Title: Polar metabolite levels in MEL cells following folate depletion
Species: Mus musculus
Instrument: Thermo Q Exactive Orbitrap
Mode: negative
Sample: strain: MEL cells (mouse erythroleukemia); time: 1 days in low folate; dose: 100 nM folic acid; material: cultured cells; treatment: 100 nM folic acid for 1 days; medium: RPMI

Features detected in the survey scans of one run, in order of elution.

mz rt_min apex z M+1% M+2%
352.214 6.89 3.5e4 - - -
282.253 6.89 3.3e4 - - -
367.043 6.89 3.0e4 - - -
363.022 6.89 2.9e4 - - -
148.953 6.89 2.8e4 - - -
134.047 6.91 6.8e4 - - -
250.040 6.91 3.6e4 - - -
306.078 6.91 3.3e4 - - -
251.042 6.91 3.3e4 - - -
249.150 6.91 2.7e4 - - -
243.063 6.94 9.3e4 - - -
254.005 6.94 5.0e4 - - -
158.971 6.94 2.6e4 - - -
254.030 6.96 7.6e4 - - -
254.034 6.96 5.0e4 - - -
175.996 6.96 3.4e4 - - -
236.106 6.96 3.0e4 - - -
277.182 6.96 2.8e4 - - -
130.088 6.99 3.3e5 - - -
185.083 6.99 3.3e4 - - -
316.988 7.01 3.5e4 - - -
246.982 7.01 3.0e4 - - -
170.997 7.01 2.5e4 - - -
89.028 7.05 5.8e4 - - -
417.573 7.05 5.0e4 - - -
154.051 7.05 3.3e4 - - -
116.072 7.09 4.0e5 - - -
233.078 7.09 1.1e5 - - -
143.047 7.09 6.4e4 - - -
485.205 7.09 4.4e4 - - -
300.018 7.09 3.1e4 - - -
310.971 7.09 2.8e4 - - -
242.967 7.09 2.7e4 - - -
275.042 7.09 2.6e4 - - -
220.997 7.09 2.6e4 - - -
105.955 7.09 2.6e4 - - -
217.084 7.13 3.9e5 - - -
125.901 7.13 1.7e5 - - -
234.984 7.13 7.3e4 - - -
221.025 7.13 5.6e4 - - -
136.864 7.13 5.5e4 - - -
240.970 7.13 5.1e4 - - -
221.801 7.13 4.5e4 - - -
117.056 7.13 3.3e4 - - -
132.982 7.17 4.9e5 - - -
100.004 7.17 4.8e5 - - -
72.993 7.17 3.4e5 - - -
201.026 7.17 3.0e5 1 17 -
156.991 7.17 1.5e5 - - -
128.030 7.17 1.3e5 - - -
156.002 7.17 9.7e4 - - -
134.865 7.17 8.6e4 - - -
142.021 7.17 8.1e4 - - -
149.945 7.17 7.5e4 - - -
283.079 7.17 5.6e4 - - -
227.093 7.17 4.1e4 - - -
296.075 7.17 3.9e4 - - -
322.115 7.17 3.0e4 - - -
99.045 7.17 2.5e4 - - -
279.063 7.20 5.1e5 1 14 -
292.032 7.20 4.3e5 1 12 -
99.007 7.20 3.5e5 - - -
319.079 7.20 3.3e5 - - -
187.073 7.20 2.9e5 - - -
213.013 7.20 1.5e5 - - -
147.947 7.20 1.5e5 - - -
129.033 7.20 1.4e5 - - -
159.015 7.20 1.1e5 - - -
210.039 7.20 9.5e4 - - -
203.104 7.20 8.4e4 - - -
324.035 7.20 7.4e4 - - -
120.039 7.20 6.6e4 - - -
156.006 7.20 5.7e4 - - -
131.035 7.20 5.3e4 - - -
280.044 7.20 5.1e4 - - -
147.067 7.20 4.6e4 - - -
113.025 7.20 4.2e4 - - -
160.062 7.20 3.0e4 - - -
111.020 7.24 4.0e5 - - -
150.018 7.24 4.0e5 - - -
347.038 7.24 3.4e5 - - -
116.036 7.24 2.8e5 - - -
171.067 7.24 2.7e5 - - -
247.047 7.24 2.3e5 - - -
173.046 7.24 1.8e5 - - -
189.041 7.24 1.7e5 - - -
384.062 7.24 1.7e5 - - -
187.025 7.24 1.4e5 - - -
214.833 7.24 1.3e5 - - -
207.052 7.24 1.2e5 - - -
259.130 7.24 1.2e5 - - -
74.025 7.24 9.7e4 - - -
126.020 7.24 9.0e4 - - -
212.835 7.24 8.6e4 - - -
272.027 7.24 8.5e4 - - -
202.012 7.24 8.3e4 - - -
137.036 7.24 7.9e4 - - -
103.040 7.24 5.3e4 - - -
128.083 7.24 5.0e4 - - -
103.957 7.24 4.9e4 - - -
366.051 7.24 4.7e4 - - -
143.035 7.24 4.5e4 - - -
253.032 7.28 5.0e5 1 12 -
349.054 7.28 4.3e5 1 10 -
113.036 7.28 3.0e5 - - -
136.041 7.28 2.7e5 - - -
270.102 7.28 2.4e5 - - -
172.026 7.28 2.4e5 - - -
146.966 7.28 1.6e5 - - -
116.935 7.28 1.1e5 - - -
175.062 7.28 1.0e5 - - -
275.998 7.28 1.0e5 - - -
219.015 7.28 9.9e4 - - -
121.082 7.28 8.7e4 - - -
183.987 7.28 8.7e4 - - -
367.054 7.28 8.5e4 - - -
256.047 7.28 7.7e4 - - -
140.987 7.28 7.7e4 - - -
127.004 7.28 6.9e4 - - -
216.831 7.28 5.4e4 - - -
134.047 7.28 4.9e4 - - -
75.009 7.32 5.1e5 - - -
130.932 7.32 9.6e4 - - -
159.030 7.32 9.0e4 - - -
130.051 7.32 7.0e4 - - -
263.016 7.32 5.9e4 - - -
137.004 7.32 5.7e4 - - -
211.023 7.32 4.6e4 - - -
131.072 7.32 4.6e4 - - -
211.098 7.32 4.5e4 - - -
325.167 7.32 4.2e4 - - -
164.979 7.32 4.0e4 - - -
114.937 7.36 2.5e5 - - -
187.098 7.36 1.1e5 - - -
410.565 7.36 1.1e5 - - -
223.799 7.36 6.1e4 - - -
221.155 7.36 5.0e4 - - -
233.155 7.36 4.6e4 - - -
98.967 7.36 4.3e4 - - -
173.958 7.36 3.6e4 - - -
390.038 7.39 3.5e5 - - -
144.976 7.39 2.6e5 - - -
114.052 7.39 2.3e5 - - -
281.016 7.39 1.3e5 - - -
164.058 7.39 1.2e5 - - -
130.999 7.39 1.1e5 - - -
155.047 7.39 6.7e4 - - -
288.073 7.39 6.6e4 - - -
269.213 7.39 5.9e4 - - -
122.025 7.39 5.6e4 - - -
201.078 7.39 5.4e4 - - -
88.012 7.39 4.9e4 - - -
261.007 7.39 4.8e4 - - -
277.145 7.39 4.4e4 - - -
221.083 7.39 4.0e4 - - -
96.009 7.39 2.6e4 - - -
194.992 7.43 3.1e5 - - -
390.050 7.43 2.6e5 - - -
373.023 7.43 2.5e5 - - -
293.998 7.43 1.5e5 - - -
240.111 7.43 1.4e5 - - -
162.041 7.43 1.1e5 - - -
238.095 7.43 9.6e4 - - -
174.017 7.43 9.1e4 - - -
290.100 7.43 7.5e4 - - -
119.067 7.43 7.2e4 - - -
112.041 7.43 5.5e4 - - -
325.069 7.43 5.4e4 - - -
215.838 7.43 5.3e4 - - -
188.025 7.43 4.9e4 - - -
400.075 7.43 4.8e4 - - -
235.171 7.43 4.5e4 - - -
128.971 7.43 4.3e4 - - -
128.981 7.43 4.2e4 - - -
190.949 7.43 3.7e4 - - -
127.052 7.43 3.6e4 - - -
391.573 7.47 3.6e5 2 37 -
103.999 7.47 3.0e5 - - -
114.060 7.47 2.2e5 - - -
372.972 7.47 2.1e5 - - -
114.060 7.47 1.8e5 - - -
217.017 7.47 1.6e5 - - -
385.053 7.47 1.5e5 - - -
142.051 7.47 1.4e5 - - -
115.053 7.47 1.3e5 - - -
326.189 7.47 9.8e4 - - -
126.905 7.47 9.5e4 - - -
232.925 7.47 8.7e4 - - -
389.054 7.47 7.7e4 - - -
114.096 7.47 7.6e4 - - -
158.083 7.47 7.0e4 - - -
309.174 7.47 6.5e4 - - -
151.002 7.47 6.5e4 - - -
113.996 7.47 6.0e4 - - -
140.979 7.47 4.9e4 - - -
455.099 7.47 4.6e4 - - -
129.068 7.47 4.4e4 - - -
192.046 7.47 4.3e4 - - -
249.150 7.47 4.2e4 - - -
151.052 7.47 4.1e4 - - -
